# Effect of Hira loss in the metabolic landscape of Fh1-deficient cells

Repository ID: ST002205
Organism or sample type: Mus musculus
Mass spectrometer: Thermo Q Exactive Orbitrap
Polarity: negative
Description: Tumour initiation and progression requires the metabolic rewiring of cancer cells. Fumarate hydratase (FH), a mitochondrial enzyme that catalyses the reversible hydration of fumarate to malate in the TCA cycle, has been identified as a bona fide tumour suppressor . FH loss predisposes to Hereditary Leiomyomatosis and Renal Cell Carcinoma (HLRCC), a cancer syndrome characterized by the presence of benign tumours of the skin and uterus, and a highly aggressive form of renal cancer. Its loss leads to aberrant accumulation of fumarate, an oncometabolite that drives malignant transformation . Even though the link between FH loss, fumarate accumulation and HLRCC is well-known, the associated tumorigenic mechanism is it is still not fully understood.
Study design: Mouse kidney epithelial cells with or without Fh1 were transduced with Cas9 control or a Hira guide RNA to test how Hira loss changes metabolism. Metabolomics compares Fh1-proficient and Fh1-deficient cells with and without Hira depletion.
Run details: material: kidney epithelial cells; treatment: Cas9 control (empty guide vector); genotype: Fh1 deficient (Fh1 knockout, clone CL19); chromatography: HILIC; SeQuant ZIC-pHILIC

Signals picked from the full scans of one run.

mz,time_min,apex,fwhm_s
190.072,7.48,7.3e4,10
299.986,7.48,7.0e4,8
160.062,7.50,8.7e5,16
145.051,7.50,3.9e5,22
140.036,7.50,3.5e5,22
140.976,7.50,3.0e5,12
72.943,7.50,2.6e5,12
143.048,7.50,2.0e5,16
197.973,7.50,1.7e5,12
301.983,7.50,1.6e5,9
123.020,7.50,1.3e5,30
248.980,7.50,1.3e5,7
199.020,7.50,1.1e5,29
167.046,7.50,1.0e5,15
135.057,7.50,8.8e4,17
174.077,7.50,7.6e4,8
167.006,7.50,7.0e4,8
130.051,7.52,7.4e5,26
197.023,7.52,2.8e5,27
217.036,7.52,2.5e5,13
218.104,7.52,2.0e5,19
181.062,7.52,1.7e5,27
198.078,7.52,1.6e5,22
112.986,7.52,1.5e5,14
112.999,7.52,1.2e5,17
164.012,7.52,1.1e5,9
144.970,7.52,1.1e5,6
211.109,7.52,7.3e4,6
75.009,7.54,9.5e5,16
146.046,7.54,6.7e5,14
88.004,7.54,5.9e5,19
144.067,7.54,5.4e5,26
102.020,7.54,5.4e5,14
170.083,7.54,3.8e5,24
197.093,7.54,3.5e5,15
115.004,7.54,3.0e5,15
120.038,7.54,2.7e5,15
206.083,7.54,2.3e5,17
165.009,7.54,1.8e5,14
178.051,7.54,1.8e5,21
96.973,7.54,1.6e5,20
169.029,7.54,1.6e5,12
173.082,7.54,1.6e5,22
168.067,7.54,1.1e5,67
151.052,7.54,9.4e4,38
250.977,7.54,9.3e4,9
108.902,7.54,9.1e4,3
195.078,7.54,8.1e4,28
142.051,7.55,6.1e5,22
129.020,7.55,3.8e5,21
172.062,7.55,2.1e5,26
132.030,7.55,2.1e5,16
187.098,7.55,1.6e5,23
129.028,7.55,1.1e5,7
103.040,7.55,1.1e5,82
186.077,7.55,9.3e4,6
363.024,7.57,9.1e5,6
139.985,7.57,7.9e5,6
475.111,7.57,4.8e5,6
206.072,7.57,2.8e5,9
267.035,7.57,2.6e5,7
362.027,7.57,2.5e5,5
219.035,7.57,2.3e5,12
279.049,7.57,1.9e5,10
243.046,7.57,1.9e5,6
144.030,7.57,1.5e5,19
459.143,7.57,1.5e5,7
259.131,7.57,1.4e5,9
252.067,7.57,1.3e5,6
239.130,7.57,1.3e5,37
210.078,7.57,1.2e5,9
517.102,7.57,1.2e5,7
232.094,7.57,1.0e5,9
363.972,7.57,9.4e4,6
125.036,7.57,8.6e4,33
220.083,7.57,8.3e4,6
87.009,7.59,8.3e5,29
152.036,7.59,3.8e5,35
111.020,7.59,2.9e5,9
137.036,7.59,2.4e5,34
154.869,7.59,2.0e5,9
151.040,7.59,1.5e5,84
474.115,7.59,1.4e5,5
515.105,7.59,1.4e5,7
154.051,7.59,1.3e5,22
138.860,7.59,9.5e4,6
253.218,7.59,9.3e4,7
108.046,7.59,8.3e4,23
361.975,7.59,8.0e4,6
188.072,7.59,7.7e4,13
260.130,7.59,7.2e4,14
165.041,7.61,8.5e5,129
154.037,7.61,6.0e5,35
139.052,7.61,3.7e5,37
170.834,7.61,3.5e5,15
172.830,7.61,1.8e5,13
290.089,7.61,1.6e5,10
295.026,7.61,1.5e5,10
256.237,7.61,1.5e5,65
327.109,7.61,1.3e5,7
